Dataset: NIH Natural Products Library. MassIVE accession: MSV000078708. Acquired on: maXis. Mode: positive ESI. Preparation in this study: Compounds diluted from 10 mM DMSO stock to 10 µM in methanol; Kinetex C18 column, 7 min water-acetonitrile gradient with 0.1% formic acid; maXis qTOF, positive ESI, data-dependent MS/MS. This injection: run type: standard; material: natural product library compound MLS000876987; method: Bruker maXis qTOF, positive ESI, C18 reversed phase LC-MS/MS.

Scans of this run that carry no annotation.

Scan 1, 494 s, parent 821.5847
strong [>10%]:
819.0701 677.3770 195.0965 143.8467 672.7798 122.0147 616.0699 187.0688 243.9389 310.8605 226.9524 754.9080 158.9650 430.9022

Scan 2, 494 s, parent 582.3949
strong [>10%]:
282.2747 311.2958 224.9512 243.9422 174.9484 166.0840 404.7422 158.9641 233.0801 190.1575 330.8150 580.5800 393.1702 194.1164

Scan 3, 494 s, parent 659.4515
strong [>10%]:
599.4465 465.3337 381.2746 577.4570 657.4662 223.1521 269.1539 466.3329 244.2936 547.3406 334.1254 576.3756 657.3829 137.0610

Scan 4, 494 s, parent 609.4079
strong [>10%]:
258.1488 606.4369 382.1986 282.2822 310.3063 190.1242 607.4382 322.1569 606.3801 199.1090 323.1683 441.2294 434.2866 255.1533

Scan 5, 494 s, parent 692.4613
strong [>10%]:
692.4701 632.4504 520.3317 450.2831 633.4561 266.1363 311.2950 576.3995 238.1515 500.3613 653.7585 228.1987 498.3450 538.7650

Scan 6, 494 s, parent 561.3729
strong [>10%]:
491.3278 270.2489 103.9050 430.0061 559.3925 250.1801 348.3189 237.1053 249.1800 281.3042 218.9295 356.8282 516.0768 239.0892

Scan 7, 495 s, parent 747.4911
strong [>10%]:
251.0939 747.4984 687.4756 159.0811 233.0811 269.1027 158.9621 709.3806 413.2815 744.5436 306.1377 115.1151 143.0815 504.2317

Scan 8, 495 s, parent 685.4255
strong [>10%]:
311.2976 685.4296 283.2704 175.0281 200.9497 239.1015 407.1001 298.2391 329.2169 621.5407 163.0584 287.1560 100.1119 221.0931

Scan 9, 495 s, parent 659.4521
strong [>10%]:
659.4616 223.1426 599.4349 465.3348 334.1313 269.1458 333.1422 357.2636 600.4353 270.1626 577.4526 251.1388 386.2371 381.2864

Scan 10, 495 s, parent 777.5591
strong [>10%]:
226.9536 184.1025 216.9194 172.0227 718.4916 773.8417 756.1550 193.0861 118.1133 446.7951 184.8952 363.7528 403.2139 331.2276

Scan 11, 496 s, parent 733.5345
strong [>10%]:
733.5433
weak [<10%]:
158.9604 731.4494 219.1265 221.1108 677.4182 329.2348 656.3459 542.4205 295.9165 730.4789 125.1298 216.1111 295.0954

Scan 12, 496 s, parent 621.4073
strong [>10%]:
619.4241 340.3599 464.4075 140.0739 160.1185 311.2918 371.1695 124.9451 182.9000 400.2778 249.1767 269.2615 310.8919 139.1074

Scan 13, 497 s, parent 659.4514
strong [>10%]:
223.1428 599.4426 333.1421 335.2019 600.4476 334.1244 353.2103 325.0844 549.3406 445.2749 335.2701 547.3322 437.2218 269.1461

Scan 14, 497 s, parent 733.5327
strong [>10%]:
731.5828 158.9621 718.7466 487.2997 491.1384 377.8719 135.0877 254.9691 602.1204 179.0980 717.0828 143.0054 151.1144 278.2184

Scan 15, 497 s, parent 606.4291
strong [>10%]:
606.4341 494.3167 434.2976 276.1600 217.1246 281.1075 190.1259 322.1635 245.1296 336.1722 242.0653 267.1725 274.9118 307.2463

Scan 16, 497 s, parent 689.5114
strong [>10%]:
689.5204
weak [<10%]:
686.4496 616.4606 287.1866 591.7484 193.0524 427.1140 547.2899 551.9231 353.9203 178.8290 519.2877 610.4839 687.4453

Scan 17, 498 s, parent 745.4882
strong [>10%]:
663.4805 685.4781 491.3593 249.1653 463.2206 493.3993 573.3474 379.2286 184.8894 413.2768 295.1692 330.2073 251.0961 244.1317

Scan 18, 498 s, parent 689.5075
strong [>10%]:
689.5152 686.4407 216.9269 687.4520
weak [<10%]:
633.4383 619.4388 262.2343 360.0237 111.0411 357.1255 360.3221 400.9833 260.9370 436.3108

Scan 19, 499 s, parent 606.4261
strong [>10%]:
276.1572 277.1703 258.1467 217.1277 603.4384 255.2361 189.1270 477.8079 603.4809 211.1052 218.9175 280.1172 606.4347 158.9672

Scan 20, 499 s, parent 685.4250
strong [>10%]:
685.4352 683.4045 123.0878 276.7628 167.0628 519.6551 359.0370 642.9240
weak [<10%]:
149.0497 288.2601 291.9075 327.1546 350.2682 422.7772

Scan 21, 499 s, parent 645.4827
strong [>10%]:
642.9219 642.4156 643.9186 553.8417 586.0056 284.8169 199.0950 240.9548 142.9411 440.9627 190.1603 311.2959 371.1644 440.8750

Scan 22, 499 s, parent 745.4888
strong [>10%]:
380.2305 685.4706 663.5372 251.0863 379.2239 178.1297 686.4832 270.9758 295.1756 156.9536 743.4628 366.8839 333.8411 175.9529

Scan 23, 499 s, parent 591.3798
strong [>10%]:
591.3868 165.0562 479.2611 589.4266 149.0608 282.2755 175.0419 137.0608 421.2519 588.5497
weak [<10%]:
480.2635 531.3578 122.0741 166.1481

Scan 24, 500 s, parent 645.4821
strong [>10%]:
642.4356 642.9247 605.3704 643.4500 621.9971 371.1673 561.3845 601.4949 193.0416 642.6511 307.3018 393.1740 249.9754 643.9327

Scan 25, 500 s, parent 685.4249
strong [>10%]:
359.0269 158.9646 496.2743 122.0939 227.1625 230.1390 243.9527 498.3539 579.4520 270.1965 488.3499 156.0844 217.1221 221.0814

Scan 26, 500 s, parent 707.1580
strong [>10%]:
707.1681 593.3466
weak [<10%]:
282.0691 705.4850 268.0122 338.2519 226.1856 264.8674 554.8911 226.9449 347.3611 311.3014 401.2740 495.2619

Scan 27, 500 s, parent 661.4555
strong [>10%]:
353.2007 549.3380 659.4379 659.4746 223.1444 437.2166 600.4443 601.4384 599.4369 547.3452 225.0747 465.3304 658.4077 331.2096

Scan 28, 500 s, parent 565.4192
strong [>10%]:
563.3809 565.4181 226.9548 158.9605 562.3966 184.8919 562.8804 158.9822 283.2838 518.3353 395.1062 191.0698
weak [<10%]:
429.2923 282.2833

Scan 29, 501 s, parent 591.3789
strong [>10%]:
591.3862 479.2658 481.2794 213.0731 588.5563 167.0759 589.4155 480.2618 211.0648 193.0533
weak [<10%]:
419.2465 421.2613 229.0720 487.3073

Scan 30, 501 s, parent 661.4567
strong [>10%]:
661.4646 225.0769 179.0738 549.3331 659.4653 437.2165 599.4409 601.4350 377.1963 226.0842 489.3278
weak [<10%]:
345.1422 550.3414 151.0732

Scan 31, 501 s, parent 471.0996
strong [>10%]:
116.0527 172.1179 469.3923 135.0119 215.0792 128.1488 210.0679 173.1206 184.8833 267.1295 136.9490 242.7340 185.1244 405.1740

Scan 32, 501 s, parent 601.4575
strong [>10%]:
601.4650
weak [<10%]:
598.3972 598.8931 365.2227 599.3433 434.1714 599.8938 599.3972 576.0115 366.2162 129.9939 488.3162 515.3165 518.4568

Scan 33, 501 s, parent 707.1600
strong [>10%]:
705.5026 441.3045 539.3185 541.2986 159.1376 226.9422 363.9383 371.1735 381.3493 227.2041 705.5801 237.1508 200.8593 552.2819

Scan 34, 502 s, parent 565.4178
strong [>10%]:
563.3845 565.4213 358.7966 226.9520 102.9999 240.0746 563.1393 282.2920 243.9666 397.2369 247.0977 226.9192 181.0472 562.3746

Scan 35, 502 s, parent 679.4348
strong [>10%]:
677.4340 439.1993 239.0913 175.0689 237.0710 193.0834 551.3174 279.0901 234.0896 619.4202 645.1551 211.1115 676.4821 383.1382

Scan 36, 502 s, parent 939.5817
strong [>10%]:
939.5932
weak [<10%]:
661.4097 219.1730 220.1780 662.4135 301.1736 663.3984 937.5557 631.3899 147.0798 154.0691 430.9234 582.2856 937.5909

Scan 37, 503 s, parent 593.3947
strong [>10%]:
593.4012 591.3828 479.2582 167.0686 149.0603 213.0755 421.2532 195.0644 184.8948 481.2816 482.3112 177.0566 269.1402 121.0644

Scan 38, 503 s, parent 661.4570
strong [>10%]:
661.4650 225.0769 439.1996 549.3434 161.0644 226.0815 489.3151 659.4731 179.0707 601.4363 252.8674 659.6102 602.4383 383.1494

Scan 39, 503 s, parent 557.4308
strong [>10%]:
259.2030 554.8635 554.3845 542.5168 488.0894 227.2040 275.1156 472.7993 143.0193 171.0579 351.8073 393.7614 555.4349 536.7514

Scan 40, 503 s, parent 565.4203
strong [>10%]:
563.3809 565.4141 562.4056 562.8367 158.9593 161.0539 129.9802 562.8747 362.9364 371.1688 488.2961 563.8571 397.2327 156.0195

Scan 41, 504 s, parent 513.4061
strong [>10%]:
513.4109
weak [<10%]:
204.0622 170.9799 172.1138 260.8303 132.9852 184.8943 336.2557 511.4113 510.8273 175.0362 432.5183 449.1788 251.1344

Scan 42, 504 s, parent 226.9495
strong [>10%]:
169.0776 196.1122 204.1049 210.1284 225.1398 170.0832 212.1340 98.1007 193.0803 197.1113 131.0831 185.1055 198.1101 117.9531

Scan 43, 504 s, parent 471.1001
strong [>10%]:
469.3873 172.1164 116.0530
weak [<10%]:
174.1152 286.0302 154.8484 396.1309 157.1977 468.1932 243.1156 173.1171 175.1113 415.2718 128.1465

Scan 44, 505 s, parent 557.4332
strong [>10%]:
231.9174 382.1660 373.7348 184.8862 451.3834 555.3846 133.0869 235.1841 515.5425 391.1436 283.2595 465.2822 487.2414 554.8862

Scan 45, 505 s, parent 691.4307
strong [>10%]:
691.4404 251.0933 205.0879 233.0846 631.4218 688.4750 252.0972 269.1020 689.5024 519.2976 687.4418 325.1679 632.4297 177.0938

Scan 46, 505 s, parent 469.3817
strong [>10%]:
469.3860 172.1141 116.0515
weak [<10%]:
226.0417 294.0122 142.9393 246.9195 309.8712 213.1136 173.1241 218.0752 117.0642 169.1993 174.0016

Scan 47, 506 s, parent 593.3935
strong [>10%]:
591.3854 593.3994 479.2635 590.3618 195.0607 480.2739 211.0580 303.1428 367.1293 531.3649 421.2513 356.3654 418.2314 419.2371

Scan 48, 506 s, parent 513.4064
strong [>10%]:
107.9731 510.3542 511.3724 156.9832 271.2014 433.2431 107.0732 447.1817 271.1523 419.2480 158.9653 511.3169 177.0604 453.1739

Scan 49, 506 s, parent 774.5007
strong [>10%]:
774.5086 715.5024 542.3451 295.1181 200.1463 772.4927 226.9524 334.1707 712.4489 714.4897 108.0806 109.0790 350.1573 654.4780

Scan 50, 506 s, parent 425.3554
strong [>10%]:
425.3564 241.0924
weak [<10%]:
259.0110 340.1545 423.3250 178.8074 107.1144 292.3253 390.2389 213.0729 190.0941 322.1156 256.1107 347.2494

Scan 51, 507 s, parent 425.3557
strong [>10%]:
425.3614 102.9677 241.0932 265.9666
weak [<10%]:
184.8977 151.1754 421.7953 145.9598 172.0279 259.8352 201.0176 319.2148 344.0084 357.1553

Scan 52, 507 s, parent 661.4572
strong [>10%]:
661.4671 495.2676 225.0767 439.2004 496.2714 383.1445 601.4449 207.0670 327.0803 489.3190 551.3329 161.0641 179.0706 658.4987

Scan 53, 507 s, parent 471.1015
strong [>10%]:
469.3889 172.1156 116.0541 129.9895 471.1076 174.1116 117.0579 172.0619 122.0938 252.8946 151.0164 149.1292 427.3192 114.8632

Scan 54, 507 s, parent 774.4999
strong [>10%]:
774.5103 334.1604 714.4964 226.9538 602.3713 371.1563 288.1625 151.0757 249.1117 715.4961 108.0796 316.1542 350.1586 242.1595

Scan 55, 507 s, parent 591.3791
strong [>10%]:
591.3877 589.4276 479.2636 531.3683 184.8921 211.0607 309.3203 480.2617 419.2360 315.0701 252.8773 545.3541 589.7451 173.0842

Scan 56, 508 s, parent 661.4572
strong [>10%]:
495.2673 661.4650 439.2040 551.3256 383.1438 225.0773 377.1945 601.4474 327.0808 550.3520 658.4968 384.1470 496.2757 549.3421

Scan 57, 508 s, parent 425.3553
strong [>10%]:
425.3599 241.0927 385.1645 123.9105 184.8900 340.1621 202.1338 311.2964 321.3414 167.0369 242.0858 369.2319 383.1827 366.2587

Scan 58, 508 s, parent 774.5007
strong [>10%]:
774.5116 277.1059 714.4675 714.5013 772.5523 108.0813 226.9510 260.1631 288.1652 109.0779 244.1711 771.4420 314.1418 546.3120

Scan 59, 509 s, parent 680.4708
strong [>10%]:
551.3254 495.2663 439.2050 607.3914 383.1419 552.3364 608.3851 680.4730 677.4673 440.2023 496.2702 384.1479 663.4548 327.0756

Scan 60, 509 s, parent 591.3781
strong [>10%]:
591.3820 589.4415 589.4104 184.8851 419.2349 588.4166 367.1391 533.3780 147.0415 589.8177 481.2657 307.1116 479.2606 423.2122

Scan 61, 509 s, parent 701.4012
strong [>10%]:
701.4039 158.9649 226.9531 184.8865 492.3473 645.3988 698.4833 699.4683 191.1853 611.4447 374.1857 159.9675 289.1628 291.8699

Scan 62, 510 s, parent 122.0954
strong [>10%]:
122.0943 106.0659 107.0738 107.1145 108.0745 120.0833

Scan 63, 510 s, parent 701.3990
strong [>10%]:
226.9503 699.4438 701.4071 313.2334 311.2971 129.9895 109.1032 628.4064 137.0283 347.2941 369.1705 641.6118 227.9730 590.4023

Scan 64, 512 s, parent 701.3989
strong [>10%]:
701.4024 226.9529 311.2867 149.0221 227.9518 279.0084 408.6790 162.1698 313.2895 478.2637 615.4532 362.9051 208.9012 613.3152

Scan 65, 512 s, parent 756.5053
strong [>10%]:
685.4290 686.4388 687.4413 551.3340 697.3603 712.3698 472.2587 713.3821 754.5402 355.0777 439.2138 648.4430 688.4733 732.8358

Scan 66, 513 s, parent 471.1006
strong [>10%]:
172.1150 116.0532 469.3805 173.1189 286.0299 153.9208 219.1201 288.0328 329.1907 148.0299 271.0241 184.8806 157.0927 159.1023

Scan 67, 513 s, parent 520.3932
strong [>10%]:
190.1253 250.1451 296.1468 149.0964 408.2606 191.1056 209.1110 208.1350 173.0953 517.3758 219.1098 239.2363 252.1583 518.3284

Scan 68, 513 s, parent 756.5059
strong [>10%]:
686.4414 685.4344 472.2663 689.4872 584.3953 711.3828 274.1396 712.3738 713.4261 473.2815 688.4377 686.5851 143.1144 713.3865

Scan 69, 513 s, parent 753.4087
strong [>10%]:
685.4313 711.3754 709.3809 686.4366 712.3804 710.3788 693.3514 158.9633 694.3489 695.3491 523.2328 551.3327 226.9535 485.3581

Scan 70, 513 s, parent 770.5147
strong [>10%]:
108.0813 109.0772 685.4358 389.2118 226.9513 495.2881 766.5493 160.9756 109.1192 158.9637 249.0819 325.1874 356.9589
weak [<10%]:
652.4648

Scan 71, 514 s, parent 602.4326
strong [>10%]:
225.0780 207.0654 161.0615 602.4411 545.3828 179.0717 433.2581 133.0653 189.0538 600.4252 546.3828 493.2762 491.3147 151.0776

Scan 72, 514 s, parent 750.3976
strong [>10%]:
709.3803 685.4346 711.3789 710.3806 693.3503 686.4462 712.3862
weak [<10%]:
695.3528 487.1769 268.9742 748.5475 263.9417 360.7979 362.9370

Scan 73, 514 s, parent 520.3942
strong [>10%]:
250.1417 251.1545 191.1080 208.0887 516.8454 232.1269 252.1545 213.9194 517.3712 518.3793 252.8787 278.1452 195.1047 213.0150

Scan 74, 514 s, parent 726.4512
strong [>10%]:
685.4369 686.4398 687.4416
weak [<10%]:
688.4492

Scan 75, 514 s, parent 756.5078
strong [>10%]:
685.4371 686.4355 712.3841 695.3640 226.9511 251.0985 644.4062 320.1522 696.3686 711.3835 472.2824 542.5688 713.3711 584.3987

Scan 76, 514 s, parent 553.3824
strong [>10%]:
551.3468 553.3844 550.6371 551.6282 298.3497 358.1564 551.6793 331.3580 184.8946 383.1202 551.0952 219.0646 550.9456 312.3007

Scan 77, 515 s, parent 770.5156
strong [>10%]:
108.0814 109.0753 226.9546 495.2781 607.3965 686.4374 685.4351 615.8768 714.5154 131.0514 462.2867 551.3263 343.2041 135.0029

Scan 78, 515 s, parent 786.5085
strong [>10%]:
122.0976 786.5113 123.0963 346.1636 124.0885 300.1596
weak [<10%]:
554.3474 318.1731 107.0744 254.1562 106.0657 551.3216 614.3698 726.4844

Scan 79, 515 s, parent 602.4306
strong [>10%]:
225.0770 545.3733 600.4269 207.0650 490.3138 179.0737 493.2784 281.1416 161.0590 133.0670 197.0823 546.3825 433.2517 488.3006

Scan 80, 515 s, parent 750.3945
strong [>10%]:
709.3792 711.3823 685.4359 710.3845 712.3908 694.3531 693.3577 686.4468 387.2126
weak [<10%]:
695.3215 695.3295 607.3861 713.3846 695.3595

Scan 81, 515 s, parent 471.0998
strong [>10%]:
172.1147 116.0531 286.0271 236.0551 272.1465 367.4136 173.1137 287.1525 142.9386 198.8730 197.9815 206.1175 452.1031 101.1040

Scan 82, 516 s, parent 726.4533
strong [>10%]:
685.4369 686.4401 687.4446
weak [<10%]:
688.4481

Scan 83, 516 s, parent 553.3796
strong [>10%]:
550.6331 551.6335 551.3580 342.2792 129.9827 189.0803 516.7957 152.0502 253.2175 299.3527 551.8570 330.1635 172.0827 206.8984

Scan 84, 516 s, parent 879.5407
strong [>10%]:
217.1058 218.1107 877.5564
weak [<10%]:
226.9537 213.1354 258.2175 215.0007 333.9571 172.1198 221.1700 268.8502 408.2491 282.9588 473.8350

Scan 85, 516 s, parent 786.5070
strong [>10%]:
122.0979 786.5112 123.0974 346.1641 124.0876 554.3437 107.0716
weak [<10%]:
300.1599 318.1722 495.2691 254.1553 272.1636 282.1511 726.4916

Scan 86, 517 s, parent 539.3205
strong [>10%]:
497.2772 498.2836 441.2130 537.3985 528.3414
weak [<10%]:
120.9657 282.2722 182.8887 442.2234 281.0471 116.9155 499.3838 184.9834 226.9339

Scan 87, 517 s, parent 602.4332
strong [>10%]:
602.4396 207.0665 225.0754 545.3820 490.3101 158.9638 493.2834 546.3890 491.3188 265.9709 133.0685 433.2612 360.1697 600.4182

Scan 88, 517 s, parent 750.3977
strong [>10%]:
709.3802 711.3757 710.3829 693.3500 712.3825 694.3484 685.4307 653.3130 713.3976
weak [<10%]:
654.3680 158.9591 686.4376 209.1252 315.0531

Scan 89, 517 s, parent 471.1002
strong [>10%]:
172.1141 116.0535 181.0470 173.1234 135.9584 142.0900 158.0996 101.8697 421.8187 107.0690 134.0620 358.3099 129.1509 140.1395

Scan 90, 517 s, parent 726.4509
strong [>10%]:
685.4349 686.4393 687.4423

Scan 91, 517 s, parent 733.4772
strong [>10%]:
733.4800 561.3433 158.9652 279.0924 417.3017 217.1093 449.2202 621.3626 562.3395 205.0894 674.4435 522.3199 161.0184 141.0740
